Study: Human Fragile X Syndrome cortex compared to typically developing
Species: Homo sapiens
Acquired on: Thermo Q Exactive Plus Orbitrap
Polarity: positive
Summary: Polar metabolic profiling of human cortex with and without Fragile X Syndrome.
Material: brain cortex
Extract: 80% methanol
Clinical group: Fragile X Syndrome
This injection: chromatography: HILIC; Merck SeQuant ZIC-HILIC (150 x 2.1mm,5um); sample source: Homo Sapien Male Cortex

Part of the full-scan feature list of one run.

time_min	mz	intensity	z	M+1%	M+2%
8.54	172.060	1.1e6	-	-	-
8.56	148.060	3.1e7	-	-	-
8.56	202.071	1.8e6	1	11	-
8.59	86.060	2.1e7	-	-	-
8.64	330.073	1.6e6	-	-	-
8.64	264.119	1.0e6	-	-	-
8.66	148.060	7.3e7	-	-	-
8.66	87.044	3.4e7	1	5	-
8.66	88.076	2.6e6	-	-	-
8.66	86.097	7.5e5	-	-	-
8.68	308.091	2.9e7	1	10	4
8.68	110.072	2.3e6	-	-	-
8.68	184.065	1.3e6	-	-	-
8.71	185.111	7.6e5	-	-	-
8.71	215.154	7.3e5	-	-	-
8.73	104.071	9.2e7	1	5	-
8.73	179.048	9.2e5	-	-	-
8.75	87.044	3.9e7	1	5	1
8.75	86.060	3.3e7	1	5	-
8.75	156.077	1.2e7	-	-	-
8.75	399.144	5.2e6	1	17	4
8.75	88.040	3.7e6	-	-	-
8.82	198.052	2.8e6	-	-	-
8.82	184.080	1.0e6	-	-	-
8.85	216.063	1.7e7	1	6	2
8.85	262.050	4.2e6	-	-	-
8.85	431.118	1.2e6	-	-	-
8.87	184.073	2.3e8	1	6	1
8.87	367.139	2.9e6	1	12	-
8.87	238.045	1.6e6	-	-	-
8.87	86.097	1.4e6	-	-	-
8.87	125.000	1.3e6	-	-	-
8.87	148.066	9.1e5	-	-	-
8.87	399.129	8.1e5	-	-	-
8.89	84.045	3.2e7	-	-	-
8.89	116.034	2.2e6	-	-	-
8.89	246.156	1.0e6	-	-	-
8.89	206.055	8.7e5	-	-	-
8.92	176.055	2.7e7	1	6	1
8.92	158.045	1.5e7	1	7	-
8.92	102.055	1.1e7	1	6	-
8.92	148.054	1.2e6	-	-	-
8.92	135.048	1.1e6	-	-	-
8.92	185.071	8.3e5	-	-	-
8.92	131.034	7.1e5	-	-	-
8.94	84.045	3.4e7	-	-	-
8.94	88.040	6.4e6	1	3	-
8.94	178.123	1.9e6	1	13	-
8.96	148.060	1.5e8	1	6	1
8.96	130.050	6.1e7	-	-	-
8.96	116.034	2.5e6	-	-	-
8.96	88.076	2.3e6	-	-	-
8.96	106.050	1.2e6	-	-	-
8.96	218.150	7.4e5	1	15	-
8.99	134.045	2.2e7	-	-	-
8.99	198.037	2.1e6	1	8	-
8.99	93.045	1.0e6	-	-	-
8.99	74.024	9.6e5	-	-	-
9.01	176.103	4.9e6	1	8	-
9.01	118.061	1.7e6	-	-	-
9.01	95.061	6.9e5	-	-	-
9.04	156.077	6.7e7	1	7	-
9.04	159.076	5.4e6	1	7	-
9.04	428.036	1.3e6	-	-	-
9.04	712.150	6.6e5	-	-	-
9.06	241.129	3.4e7	1	11	1
9.06	110.072	1.9e7	1	6	-
9.06	223.119	5.2e6	1	13	-
9.06	157.074	8.6e5	-	-	-
9.08	224.103	1.3e6	-	-	-
9.08	83.061	1.1e6	-	-	-
9.15	489.114	2.6e6	1	18	-
9.15	305.080	8.8e5	-	-	-
9.18	74.097	4.3e6	-	-	-
9.20	118.086	5.7e6	-	-	-
9.20	102.055	1.4e6	-	-	-
9.25	232.129	1.2e7	1	10	1
9.25	276.119	3.9e6	1	13	-
9.25	192.032	1.7e6	1	6	-
9.25	245.113	1.2e6	1	12	-
9.25	215.103	8.6e5	1	11	-
9.30	113.108	1.8e6	-	-	-
9.30	146.027	8.4e5	-	-	-
9.39	132.077	9.7e7	1	5	-
9.39	258.110	2.1e7	1	8	-
9.39	118.086	6.7e6	-	-	-
9.39	114.066	4.1e6	-	-	-
9.39	90.055	2.3e6	-	-	-
9.39	137.046	1.1e6	-	-	-
9.39	129.066	1.0e6	-	-	-
9.44	277.139	7.5e5	1	13	-
9.47	231.097	6.8e5	1	10	-
9.49	241.031	1.4e6	1	6	-
9.49	175.083	9.1e5	-	-	-
9.52	283.045	1.1e6	-	-	-
9.59	142.026	6.4e6	-	-	-
9.59	213.098	8.6e5	-	-	-
9.61	247.129	5.9e6	1	11	-
9.68	233.149	9.1e5	1	11	-
9.68	144.982	7.3e5	-	-	-
